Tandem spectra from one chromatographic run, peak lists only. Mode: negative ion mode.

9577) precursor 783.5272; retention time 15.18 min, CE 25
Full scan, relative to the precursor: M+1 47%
above 50% of base peak: [103.9199, 503.2876, 783.5258]
15-50%: [149.9048, 214.8833, 214.9024, 352.6841, 386.1573, 419.2082, 616.6096, 737.5358]

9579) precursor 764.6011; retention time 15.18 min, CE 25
above 50% of base peak: [112.9849, 764.6014]
15-50%: [718.5992]
4-15%: [92.0570, 113.9887, 249.3024, 255.2319, 338.7031, 647.7852]

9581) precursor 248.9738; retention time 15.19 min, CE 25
above 50% of base peak: [112.9849, 248.9740]
below 4%: [180.9129, 180.9732]

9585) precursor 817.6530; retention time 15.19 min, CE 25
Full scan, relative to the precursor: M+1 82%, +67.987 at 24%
above 50% of base peak: [817.6533]
4-15%: [214.0030]
below 4%: [244.2221, 281.2518, 340.9151, 463.7288, 594.4697, 773.6645]

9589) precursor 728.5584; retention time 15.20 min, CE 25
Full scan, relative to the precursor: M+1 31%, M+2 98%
above 50% of base peak: [78.9180]
15-50%: [281.2498]
4-15%: [301.8983, 418.9965, 445.2079]

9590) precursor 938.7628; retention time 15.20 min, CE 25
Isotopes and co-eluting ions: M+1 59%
above 50% of base peak: [281.2498]
15-50%: [255.2341, 938.7605]
below 4%: [225.0198, 375.2331, 574.3745, 608.7513, 674.5151, 832.6573]

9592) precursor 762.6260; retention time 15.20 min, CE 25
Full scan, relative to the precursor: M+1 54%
above 50% of base peak: [112.9849]

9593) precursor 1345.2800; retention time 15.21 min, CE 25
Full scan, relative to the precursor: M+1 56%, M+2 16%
above 50% of base peak: [419.7029, 648.6324, 649.6313]
15-50%: [95.0408, 233.8470, 240.8449, 391.2790]

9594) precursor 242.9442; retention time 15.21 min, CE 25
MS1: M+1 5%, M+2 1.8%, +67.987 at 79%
above 50% of base peak: [174.9559]
15-50%: [146.9608]

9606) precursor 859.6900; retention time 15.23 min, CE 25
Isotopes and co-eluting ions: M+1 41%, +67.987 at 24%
above 50% of base peak: [799.6733]
15-50%: [168.0432]
4-15%: [78.9583, 215.1586, 281.2501, 777.9253]
below 4%: [499.1625]

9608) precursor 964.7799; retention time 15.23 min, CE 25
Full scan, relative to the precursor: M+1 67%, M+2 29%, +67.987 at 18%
above 50% of base peak: [281.2496]
15-50%: [964.7787]
4-15%: [255.2335]
below 4%: [112.9844, 122.9767, 215.7834, 253.2173, 302.2758, 314.8980, 401.2451, 682.5257]

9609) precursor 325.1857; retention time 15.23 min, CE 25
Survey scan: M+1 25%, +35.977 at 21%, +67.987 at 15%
above 50% of base peak: [325.1849]
15-50%: [189.0079]
4-15%: [104.9528]
below 4%: [75.0420, 75.8746, 121.9436, 144.9036, 146.9605, 247.2400, 279.9453, 316.2997]

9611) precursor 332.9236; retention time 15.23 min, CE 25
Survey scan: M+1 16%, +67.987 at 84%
above 50% of base peak: [112.9850]
15-50%: [265.1491]
4-15%: [138.9282, 180.9732, 196.8867]
below 4%: [96.0285, 209.0896]

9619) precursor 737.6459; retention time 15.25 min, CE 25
above 50% of base peak: [505.7568, 569.5594]

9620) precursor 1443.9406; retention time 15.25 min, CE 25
above 50% of base peak: [152.9955, 253.2182, 279.2342]
15-50%: [78.9581, 110.0411, 135.8392, 138.1545, 311.3584, 389.2101, 579.1013, 687.7158]

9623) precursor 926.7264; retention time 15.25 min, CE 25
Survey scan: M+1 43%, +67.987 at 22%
above 50% of base peak: [112.9853, 393.3783, 866.7112]
15-50%: [305.2505, 391.3589, 466.2979, 667.9818, 676.7983]

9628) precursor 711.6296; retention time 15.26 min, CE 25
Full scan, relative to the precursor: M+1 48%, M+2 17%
above 50% of base peak: [95.5240, 112.9851, 117.4884, 195.9236, 218.2676]

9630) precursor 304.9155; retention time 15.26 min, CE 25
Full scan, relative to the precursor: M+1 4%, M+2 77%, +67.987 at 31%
above 50% of base peak: [174.9560]
15-50%: [146.9608]
below 4%: [304.9156]

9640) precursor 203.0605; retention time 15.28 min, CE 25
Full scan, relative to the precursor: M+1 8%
above 50% of base peak: [161.0129]
15-50%: [203.0602]
4-15%: [114.9380, 118.9656, 156.9989, 158.9969, 160.8925]
below 4%: [115.9203, 175.0651, 201.0440]

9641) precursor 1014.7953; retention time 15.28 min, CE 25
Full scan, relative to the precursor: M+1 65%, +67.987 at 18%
above 50% of base peak: [303.2342]
15-50%: [329.2493, 1014.7938]
4-15%: [91.9358, 217.8929, 259.2456, 281.2501, 303.1972, 614.2980, 654.9385, 728.5662, 827.8186]

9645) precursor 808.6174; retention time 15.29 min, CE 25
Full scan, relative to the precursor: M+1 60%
above 50% of base peak: [115.9199, 158.9749]
15-50%: [223.9280, 411.1361]

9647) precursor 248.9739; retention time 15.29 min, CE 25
above 50% of base peak: [112.9849, 248.9740]
below 4%: [180.9106, 180.9736]

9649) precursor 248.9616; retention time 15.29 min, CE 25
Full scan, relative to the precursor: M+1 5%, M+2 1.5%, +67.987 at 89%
above 50% of base peak: [112.9849]
below 4%: [180.9107]

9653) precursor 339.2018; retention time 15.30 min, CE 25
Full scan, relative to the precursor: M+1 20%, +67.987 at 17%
above 50% of base peak: [339.2009]
4-15%: [112.9846, 134.9765, 158.9285, 202.9654, 203.9369, 216.2702]
below 4%: [186.9285]

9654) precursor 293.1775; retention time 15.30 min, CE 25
above 50% of base peak: [89.0236, 157.0115, 221.1547, 236.1059, 293.1794]
15-50%: [156.8954, 156.9986, 214.8826]
4-15%: [112.9847, 139.8404, 214.9025, 220.1478, 250.9201, 276.2510]

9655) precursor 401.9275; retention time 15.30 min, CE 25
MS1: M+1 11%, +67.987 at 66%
above 50% of base peak: [129.9753]
4-15%: [112.9850, 150.0045, 155.8055, 197.9623, 228.7730, 283.3416]

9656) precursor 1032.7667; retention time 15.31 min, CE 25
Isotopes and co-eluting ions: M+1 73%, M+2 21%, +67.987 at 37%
above 50% of base peak: [281.2495, 964.7793]
4-15%: [106.1425, 217.8325, 794.2796, 932.5748]

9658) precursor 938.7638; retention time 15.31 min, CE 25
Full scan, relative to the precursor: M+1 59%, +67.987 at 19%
above 50% of base peak: [281.2498]
15-50%: [938.7637]
4-15%: [214.0468, 253.2193, 255.2340]
below 4%: [112.9855, 214.0273, 264.3326, 375.2317, 504.3188, 646.2473, 656.5045, 674.5115]

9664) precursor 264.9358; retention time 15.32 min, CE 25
above 50% of base peak: [112.9849]
4-15%: [96.9592, 99.9018, 107.9812, 138.9277, 259.8206, 263.0824]

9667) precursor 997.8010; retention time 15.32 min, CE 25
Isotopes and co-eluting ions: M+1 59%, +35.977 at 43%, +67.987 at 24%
above 50% of base peak: [937.7767]
15-50%: [112.9849, 168.0427, 217.8339, 267.2350, 269.2508, 281.2503, 655.5233, 669.5384]
4-15%: [282.2003]

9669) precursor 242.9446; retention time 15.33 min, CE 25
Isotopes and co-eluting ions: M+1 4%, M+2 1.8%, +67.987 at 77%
above 50% of base peak: [174.9559]
15-50%: [146.9608]

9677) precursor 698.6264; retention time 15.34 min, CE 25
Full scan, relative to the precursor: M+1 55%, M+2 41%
above 50% of base peak: [214.0511, 214.0708, 290.9504, 301.9061, 600.2933]
15-50%: [180.1243, 380.0360]

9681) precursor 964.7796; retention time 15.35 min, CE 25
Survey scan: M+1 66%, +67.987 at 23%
above 50% of base peak: [281.2495]
15-50%: [964.7806]
4-15%: [253.2172, 255.2339, 301.9487, 700.5334]
below 4%: [117.1584, 161.8127, 279.2362, 375.2306, 385.3168, 438.1883, 493.2475, 695.0269]

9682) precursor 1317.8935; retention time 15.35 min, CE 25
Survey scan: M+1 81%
above 50% of base peak: [253.2180]
15-50%: [78.9587, 152.9956, 227.2019, 389.2116, 643.4380]
4-15%: [96.9693, 111.9869, 139.1754, 199.1720, 281.2530, 335.1693, 404.6607, 407.2244, 617.4230, 725.1676, 1317.9011]

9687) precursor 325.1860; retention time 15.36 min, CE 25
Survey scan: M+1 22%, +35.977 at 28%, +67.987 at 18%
above 50% of base peak: [325.1850]
15-50%: [189.0084]
4-15%: [104.9528, 146.9602]
below 4%: [112.9844, 214.9472, 279.8566, 301.9456]

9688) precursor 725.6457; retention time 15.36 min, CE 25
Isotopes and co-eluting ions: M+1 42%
above 50% of base peak: [301.9489, 640.4316]
15-50%: [248.0776, 527.0807]

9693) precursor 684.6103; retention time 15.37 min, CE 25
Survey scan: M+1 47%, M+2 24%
above 50% of base peak: [120.9815, 215.1603, 421.0447, 546.4849]

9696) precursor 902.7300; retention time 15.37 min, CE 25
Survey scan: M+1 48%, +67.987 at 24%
above 50% of base peak: [281.2491, 842.7033]
15-50%: [309.2809, 365.3457, 367.3613, 393.3752]
4-15%: [144.8881, 326.2258, 348.3465, 881.5042]

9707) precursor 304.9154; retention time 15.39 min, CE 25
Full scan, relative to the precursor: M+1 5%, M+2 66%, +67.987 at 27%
above 50% of base peak: [174.9560]
15-50%: [146.9609]
below 4%: [301.9035, 304.9148]

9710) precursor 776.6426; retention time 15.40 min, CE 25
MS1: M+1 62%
above 50% of base peak: [112.9849]
15-50%: [253.2180]
4-15%: [100.9797, 126.9047, 255.2353, 301.9474, 421.0012, 716.5296]

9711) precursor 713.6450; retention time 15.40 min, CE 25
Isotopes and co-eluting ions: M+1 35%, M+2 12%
above 50% of base peak: [123.8735, 396.1127, 471.0506, 688.2413]

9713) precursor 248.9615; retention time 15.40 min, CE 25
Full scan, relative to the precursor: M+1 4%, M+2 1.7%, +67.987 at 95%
above 50% of base peak: [112.9850]
below 4%: [180.9105, 180.9727]

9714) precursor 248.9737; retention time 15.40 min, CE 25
above 50% of base peak: [112.9850, 248.9740]
below 4%: [180.9102, 180.9724]

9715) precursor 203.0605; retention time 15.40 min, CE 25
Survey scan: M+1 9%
above 50% of base peak: [161.0129]
15-50%: [203.0602]
4-15%: [114.9380, 118.9657, 156.9991, 158.9971]
below 4%: [115.9200, 160.8923, 201.0441]

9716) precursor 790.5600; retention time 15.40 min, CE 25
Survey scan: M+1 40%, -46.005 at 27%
above 50% of base peak: [126.9045]
15-50%: [255.2338, 281.2496]
4-15%: [78.0032, 94.8901, 100.9150, 267.2350, 277.2201, 419.2365, 730.5699]

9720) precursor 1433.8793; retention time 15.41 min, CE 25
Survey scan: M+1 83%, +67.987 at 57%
above 50% of base peak: [253.2183]
15-50%: [152.9956, 801.4144, 1365.9059]
4-15%: [82.9733, 85.9526, 150.1748, 188.0077, 317.2012, 389.2119, 762.7720]

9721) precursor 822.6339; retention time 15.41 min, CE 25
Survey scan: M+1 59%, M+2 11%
above 50% of base peak: [115.9201, 158.9753]
4-15%: [167.8663, 172.8079, 217.9008, 261.9082, 282.3091]

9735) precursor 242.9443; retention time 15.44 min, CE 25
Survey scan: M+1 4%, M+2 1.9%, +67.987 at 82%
above 50% of base peak: [174.9559]
15-50%: [146.9607]

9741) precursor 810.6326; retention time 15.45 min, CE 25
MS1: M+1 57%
above 50% of base peak: [115.9199, 158.9752]
15-50%: [281.2498]
4-15%: [90.0482, 100.9329, 586.6855]

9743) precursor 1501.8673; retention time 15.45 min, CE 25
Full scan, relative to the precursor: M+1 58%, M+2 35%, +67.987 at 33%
above 50% of base peak: [214.8958, 253.2182, 1365.8855]
15-50%: [78.3116, 97.6371, 138.6763, 162.3175, 290.2913, 433.1513, 446.9929, 798.6019]

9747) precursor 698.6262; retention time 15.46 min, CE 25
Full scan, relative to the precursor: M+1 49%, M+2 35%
above 50% of base peak: [652.6541]
4-15%: [181.1243, 192.1584, 547.0215]

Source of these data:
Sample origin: Homo sapiens
Acquired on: ABI Sciex 6600 TripleTOF
Sample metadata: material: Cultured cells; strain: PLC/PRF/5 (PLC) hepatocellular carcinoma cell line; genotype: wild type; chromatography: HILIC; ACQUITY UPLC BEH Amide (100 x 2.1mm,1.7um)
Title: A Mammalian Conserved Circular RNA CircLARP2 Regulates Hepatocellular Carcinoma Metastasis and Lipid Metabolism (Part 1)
